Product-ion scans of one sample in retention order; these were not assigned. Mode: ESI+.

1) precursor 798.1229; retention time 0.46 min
strong (>30%): 160.0748
medium (5-30%): 161.0784 177.1019 622.0264
weak (<5%): 178.1051

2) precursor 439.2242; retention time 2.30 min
strong (>30%): 110.0703 143.1166 199.1053 215.1378 227.1010
medium (5-30%): 70.0662 72.0824 111.0727 144.1226 156.0791 166.0607 169.1350 171.1117 216.1397 221.1017 222.1050 228.1055 233.1067 235.1177 239.1135 249.0961 250.0813 267.1071 295.1013 331.1667 334.1888 350.1476 352.1944 354.1711 354.6713 355.1708 356.1442 357.1452 378.1414 396.1518 424.1462

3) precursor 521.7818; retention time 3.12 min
strong (>30%): 124.0853 136.0745 246.1340
medium (5-30%): 70.0664 119.0472 120.0652 137.0778 147.0420 183.1485 209.1019 232.1360 233.1288 263.1164 275.1469 281.1234 294.1941 317.1881 317.6888 322.1868 331.1852 338.1441 356.1788 366.1408 380.7220 394.2084 398.7222 423.2357 440.2464 451.2274 463.2636 479.2265 491.2589
weak (<5%): 86.0968 211.1425 342.1759 422.2025

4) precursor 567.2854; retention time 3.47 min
strong (>30%): 136.0747 235.1185
medium (5-30%): 110.0707 137.0783 166.0582 193.0964 207.1232 221.0910 265.1175 292.1280 293.1110 340.1986 350.1333 350.1808 437.2492
weak (<5%): 91.0536 102.0560 119.0486 147.0428 155.0801 162.0993 201.1249 202.0851 209.1041 236.1232 266.1211 306.1532 332.1221 419.2397 420.2442 438.2522

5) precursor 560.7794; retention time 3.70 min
strong (>30%): 223.1074 251.1022 287.1344 380.1457 398.1660
medium (5-30%): 84.0444 86.0973 101.0717 132.0999 136.0742 185.0913 186.0887 197.1273 213.0866 215.1410 224.1106 231.1693 269.1240 270.1064 301.1161 370.1734 381.1458 399.1665 469.2402 493.2317 497.2377
weak (<5%): 120.0806 129.0641 160.0786 190.0840 243.1332 288.1329 293.1130 371.1697 452.2140 498.2405

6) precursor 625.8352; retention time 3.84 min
strong (>30%): 622.0282 623.0317
medium (5-30%): 540.0043 541.0078 624.0345
weak (<5%): 187.1414 413.9771 477.9905 478.9898 558.0150 559.0164

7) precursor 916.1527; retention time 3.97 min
strong (>30%): 120.0802 348.1913 891.0139 891.5162 892.0138
medium (5-30%): 121.0834 169.1337 173.1265 201.1229 211.1424 235.1077 244.0887 266.1885 277.1543 294.1812 295.1860 310.2132 315.1299 324.1201 343.2336 435.2227 461.2771 486.2326 504.2523 557.2689 575.2775 626.2931 665.3942 722.3373 744.4261 744.9245 745.4316 836.3709 892.5168 893.0109 916.1569

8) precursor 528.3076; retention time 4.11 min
strong (>30%): 126.0207 478.2611
medium (5-30%): 145.1006 159.1129 173.1297 197.1314 199.1467 213.1627 224.0569 227.1799 253.1947 281.2250 307.2421 325.2539 335.2347 350.1429 353.2474 368.1456 460.2516 479.2635
weak (<5%): 161.1317 175.1460 187.1451 206.0469 211.1471 215.1789 225.1274 225.1636 227.1384 229.1969 254.2012 293.2232 317.2253 326.2557 352.1590 461.2652

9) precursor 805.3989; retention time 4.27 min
strong (>30%): 120.0800 187.1073 215.1019 233.1631 362.1711 717.3246
medium (5-30%): 136.0704 175.1176 188.1096 216.1018 221.1268 245.1218 247.1449 249.1247 254.1568 261.1595 262.1501 272.1614 288.1342 293.1122 306.1435 317.1482 318.1802 363.1748 391.2319 408.1824 425.2167 426.2161 475.2403 532.2767 554.2592 616.3104 633.3185 698.3522 718.3235 796.8958

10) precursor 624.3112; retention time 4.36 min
strong (>30%): 622.0289
medium (5-30%): 540.0056
weak (<5%): 393.9699 475.9930 477.9890 558.0172

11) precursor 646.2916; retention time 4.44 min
strong (>30%): 554.2460
medium (5-30%): 86.0962 555.2471 556.2496 572.2599 573.2640 644.0069

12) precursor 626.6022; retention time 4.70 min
strong (>30%): 623.0323 624.0343
medium (5-30%): 541.0087 625.0356
weak (<5%): 120.0802 173.1261 393.9612 394.9794 456.9866 457.9887 475.9950 478.9928 540.0096 542.0026 559.0159 622.0275

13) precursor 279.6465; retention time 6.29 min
strong (>30%): 104.1074 124.9975 154.9406 172.9540 180.9548 184.0737
medium (5-30%): 86.0963 110.9755 112.9901 118.9186 130.9980 136.9297 139.0313 148.0336 149.0093 162.9440 163.0193 190.9628 198.9671 216.9767 219.0610 228.9761 240.0986

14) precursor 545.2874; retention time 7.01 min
strong (>30%): 341.3041 461.2640 477.2281
medium (5-30%): 120.9644 195.0040 207.9969 210.9649 228.9801 308.9383 342.3092 364.9772 443.2542 462.2683 478.2314 495.2411 534.2513
weak (<5%): 176.9949 267.2666

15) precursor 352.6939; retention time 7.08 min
strong (>30%): 227.0575 245.0684 263.0804
medium (5-30%): 86.0965 124.9983 136.9993 153.0205 163.0127 171.0318 181.0232 184.0725 189.0414 209.0455 246.0738 247.0734 264.0810
weak (<5%): 104.1067 201.0401 207.0517 228.0636 240.0991 281.0896

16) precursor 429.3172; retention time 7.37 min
strong (>30%): 165.0900 429.3201
medium (5-30%): 166.0923 184.0739 355.2081 373.2250
weak (<5%): 311.2895 371.1837

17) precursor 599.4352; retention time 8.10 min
strong (>30%): 337.2038
medium (5-30%): 319.1938 338.2086 355.2140
weak (<5%): 320.1966 356.2173

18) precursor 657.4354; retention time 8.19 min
strong (>30%): 259.1687 267.1207 323.1857
medium (5-30%): 149.0576 163.1093 184.0746 219.1747 260.1689 268.1259 324.1864 415.1755 416.1761 433.1887 471.2389 527.3004 528.3032
weak (<5%): 379.2455

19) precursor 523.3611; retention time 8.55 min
strong (>30%): 523.3607
medium (5-30%): 211.0933

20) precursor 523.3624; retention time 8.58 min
strong (>30%): 523.3605
medium (5-30%): 211.0922 521.3487

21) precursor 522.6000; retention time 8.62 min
strong (>30%): 522.5982
medium (5-30%): 270.3120
weak (<5%): 211.0936

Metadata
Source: Mus musculus
Mass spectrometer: impact
Method: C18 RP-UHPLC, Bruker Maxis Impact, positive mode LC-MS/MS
